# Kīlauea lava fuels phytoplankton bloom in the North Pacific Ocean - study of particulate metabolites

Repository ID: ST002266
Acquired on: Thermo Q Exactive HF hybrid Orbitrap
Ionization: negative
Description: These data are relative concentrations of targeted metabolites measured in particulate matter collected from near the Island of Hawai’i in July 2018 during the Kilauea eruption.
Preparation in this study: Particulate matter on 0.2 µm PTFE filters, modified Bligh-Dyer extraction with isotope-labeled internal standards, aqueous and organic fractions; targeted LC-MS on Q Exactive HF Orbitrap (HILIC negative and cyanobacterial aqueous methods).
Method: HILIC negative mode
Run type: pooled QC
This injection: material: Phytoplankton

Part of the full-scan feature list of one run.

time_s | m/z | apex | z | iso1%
749 | 353.150 | 3.3e6 | - | -
749 | 389.127 | 9.5e5 | - | -
749 | 76.969 | 7.0e5 | - | -
750 | 96.969 | 1.4e6 | - | -
751 | 76.990 | 9.2e5 | - | -
752 | 106.040 | 1.7e6 | - | -
752 | 107.035 | 6.4e5 | - | -
752 | 60.983 | 5.3e5 | - | -
752 | 83.024 | 4.9e5 | - | -
753 | 76.969 | 6.6e5 | - | -
757 | 132.029 | 8.9e5 | - | -
759 | 78.918 | 1.7e6 | - | -
759 | 132.867 | 7.4e5 | - | -
761 | 102.988 | 5.9e5 | - | -
766 | 123.901 | 9.3e5 | - | -
766 | 106.040 | 5.5e5 | - | -
771 | 106.040 | 4.5e5 | - | -
774 | 346.872 | 8.9e5 | - | -
774 | 348.870 | 7.6e5 | - | -
781 | 77.053 | 7.5e5 | - | -
781 | 61.115 | 4.1e5 | - | -
781 | 60.869 | 3.9e5 | - | -
782 | 121.043 | 7.0e6 | 1 | 5
782 | 117.018 | 1.4e6 | - | -
785 | 60.983 | 5.6e5 | - | -
785 | 125.899 | 4.0e5 | - | -
786 | 106.040 | 9.8e5 | - | -
791 | 171.015 | 5.7e5 | - | -
791 | 61.001 | 3.9e5 | - | -
800 | 106.040 | 6.8e5 | - | -
803 | 133.984 | 5.1e5 | - | -
809 | 132.983 | 1.8e6 | - | -
810 | 61.001 | 6.1e5 | - | -
813 | 60.869 | 3.7e5 | - | -
816 | 114.935 | 3.7e5 | - | -
817 | 165.019 | 6.2e5 | 1 | 12
820 | 98.966 | 3.8e5 | - | -
821 | 60.983 | 5.0e5 | - | -
822 | 96.969 | 9.3e5 | - | -
822 | 106.040 | 7.3e5 | - | -
823 | 83.024 | 3.6e5 | - | -
826 | 133.013 | 7.3e5 | - | -
826 | 60.983 | 6.3e5 | - | -
826 | 60.869 | 3.6e5 | - | -
827 | 106.040 | 1.3e6 | - | -
827 | 107.035 | 5.4e5 | - | -
827 | 109.040 | 3.6e5 | - | -
828 | 98.966 | 4.0e5 | - | -
831 | 62.996 | 4.0e6 | - | -
832 | 74.993 | 6.5e6 | - | -
835 | 76.990 | 1.0e6 | - | -
836 | 106.040 | 6.8e5 | - | -
841 | 90.970 | 2.3e6 | - | -
841 | 60.983 | 6.5e5 | - | -
847 | 75.993 | 9.1e5 | 1 | 8
850 | 135.944 | 4.0e5 | - | -
851 | 134.981 | 5.2e5 | - | -
851 | 60.869 | 4.1e5 | - | -
855 | 102.988 | 7.6e5 | - | -
856 | 148.961 | 5.5e5 | - | -
856 | 190.974 | 4.9e5 | - | -
863 | 123.901 | 9.9e5 | - | -
863 | 125.899 | 4.5e5 | - | -
864 | 62.996 | 4.3e6 | - | -
864 | 171.991 | 2.8e6 | - | -
865 | 154.905 | 8.6e5 | - | -
865 | 61.001 | 6.1e5 | - | -
865 | 434.801 | 8.6e5 | - | -
865 | 114.935 | 5.2e5 | - | -
865 | 436.798 | 4.7e5 | - | -
866 | 97.958 | 1.6e7 | - | -
866 | 96.941 | 2.7e6 | - | -
866 | 140.976 | 2.3e6 | - | -
866 | 332.838 | 1.7e6 | - | -
866 | 96.994 | 6.4e5 | - | -
866 | 227.696 | 5.6e5 | - | -
867 | 318.857 | 1.6e6 | - | -
867 | 95.983 | 1.4e6 | - | -
867 | 81.952 | 1.4e6 | - | -
867 | 533.770 | 9.5e5 | - | -
867 | 100.959 | 7.4e5 | - | -
867 | 198.919 | 6.5e5 | - | -
868 | 96.959 | 2.2e9 | 1 | 0
868 | 194.927 | 3.2e8 | - | -
868 | 196.923 | 3.0e7 | - | -
868 | 195.927 | 5.2e6 | - | -
868 | 292.895 | 2.2e6 | - | -
868 | 412.832 | 2.0e6 | 1 | 29
868 | 227.699 | 6.8e5 | - | -
869 | 314.865 | 6.8e7 | 1 | 15
869 | 79.956 | 2.0e7 | - | -
869 | 97.958 | 1.7e7 | - | -
869 | 196.931 | 5.2e6 | - | -
869 | 174.937 | 1.8e6 | - | -
869 | 111.946 | 8.9e5 | - | -
869 | 560.877 | 4.7e5 | - | -
870 | 330.842 | 1.0e7 | - | -
870 | 548.747 | 1.0e6 | - | -
871 | 176.916 | 5.0e6 | - | -
871 | 532.769 | 3.0e6 | - | -
871 | 317.861 | 1.6e6 | - | -
871 | 107.944 | 9.2e5 | - | -
871 | 414.829 | 8.3e5 | - | -
871 | 97.029 | 7.8e5 | - | -
871 | 510.799 | 7.3e5 | - | -
871 | 527.826 | 4.5e5 | - | -
871 | 96.989 | 3.8e5 | - | -
872 | 96.713 | 1.7e6 | - | -
872 | 534.766 | 1.4e6 | 1 | 42
872 | 95.951 | 8.5e5 | - | -
872 | 100.954 | 6.3e5 | - | -
873 | 216.909 | 1.7e6 | - | -
873 | 198.927 | 5.9e5 | - | -
874 | 195.931 | 1.1e6 | - | -
874 | 96.713 | 2.2e6 | - | -
874 | 625.793 | 5.3e5 | - | -
875 | 428.809 | 5.6e5 | - | -
875 | 96.994 | 4.1e5 | - | -
876 | 96.870 | 7.6e5 | - | -
876 | 97.047 | 5.0e5 | - | -
877 | 96.935 | 4.8e5 | - | -
880 | 97.029 | 6.7e5 | - | -
880 | 114.935 | 5.7e5 | - | -
881 | 178.912 | 6.3e5 | - | -
882 | 97.205 | 2.3e6 | - | -
882 | 96.714 | 1.8e6 | - | -
882 | 80.964 | 6.8e5 | - | -
882 | 61.115 | 4.8e5 | - | -
882 | 60.869 | 4.7e5 | - | -
884 | 217.897 | 1.0e6 | - | -
884 | 227.695 | 4.4e5 | - | -
886 | 252.874 | 6.2e5 | - | -
887 | 83.024 | 5.3e5 | - | -
887 | 254.894 | 4.3e5 | - | -
888 | 97.965 | 3.9e5 | - | -
889 | 236.884 | 8.7e5 | - | -
891 | 262.903 | 7.7e5 | - | -
891 | 339.905 | 6.3e5 | - | -
891 | 215.074 | 3.7e5 | - | -
892 | 61.996 | 6.2e5 | - | -
894 | 218.894 | 1.4e6 | - | -
894 | 232.874 | 1.4e6 | - | -
894 | 336.834 | 5.4e5 | 1 | 33
894 | 60.869 | 3.8e5 | - | -
895 | 216.897 | 7.3e6 | - | -
895 | 125.899 | 4.6e5 | - | -
896 | 137.940 | 1.2e6 | - | -
898 | 164.934 | 9.7e5 | - | -
899 | 61.995 | 6.2e6 | - | -
901 | 96.714 | 5.6e5 | - | -
902 | 156.903 | 3.8e5 | - | -
904 | 60.992 | 4.2e8 | - | -
904 | 118.941 | 4.5e5 | - | -
905 | 136.939 | 9.2e6 | - | -
905 | 152.917 | 1.8e6 | - | -
906 | 138.937 | 1.1e6 | - | -
906 | 346.872 | 5.6e5 | - | -
906 | 255.233 | 4.4e5 | - | -
906 | 256.877 | 4.3e5 | - | -
907 | 94.979 | 2.3e6 | - | -
908 | 60.008 | 1.4e6 | - | -
910 | 61.001 | 5.1e5 | - | -
911 | 103.998 | 3.6e5 | - | -
912 | 62.996 | 4.7e6 | - | -
913 | 106.040 | 4.1e5 | - | -
915 | 348.870 | 4.7e5 | - | -
915 | 92.959 | 3.6e5 | - | -
920 | 106.040 | 1.3e6 | - | -
920 | 83.024 | 4.2e5 | - | -
921 | 114.935 | 3.7e5 | - | -
923 | 212.075 | 5.4e7 | - | -
926 | 213.078 | 5.9e6 | 1 | 5
928 | 106.040 | 7.6e5 | - | -
931 | 60.983 | 5.8e5 | - | -
934 | 106.040 | 8.7e5 | - | -
935 | 114.935 | 3.8e5 | - | -
936 | 60.983 | 6.0e5 | - | -
940 | 60.869 | 3.9e5 | - | -
944 | 60.983 | 6.1e5 | - | -
953 | 238.870 | 6.5e5 | - | -
953 | 194.931 | 3.7e5 | - | -
955 | 240.871 | 1.0e6 | - | -
955 | 237.871 | 6.6e5 | - | -
955 | 236.871 | 4.1e5 | - | -
955 | 239.871 | 4.0e5 | - | -
955 | 242.873 | 3.7e5 | - | -
956 | 234.872 | 5.6e5 | - | -
956 | 106.040 | 5.9e5 | - | -
959 | 60.983 | 5.6e5 | - | -
962 | 61.001 | 4.7e5 | - | -
963 | 107.035 | 4.0e5 | - | -
964 | 134.981 | 4.7e5 | - | -
967 | 62.996 | 4.2e6 | - | -
968 | 102.988 | 6.1e5 | - | -
972 | 107.035 | 3.8e5 | - | -
973 | 106.040 | 1.2e6 | - | -
973 | 83.024 | 4.7e5 | - | -
974 | 157.015 | 3.9e5 | - | -
975 | 60.869 | 4.0e5 | - | -
977 | 194.905 | 8.3e5 | - | -
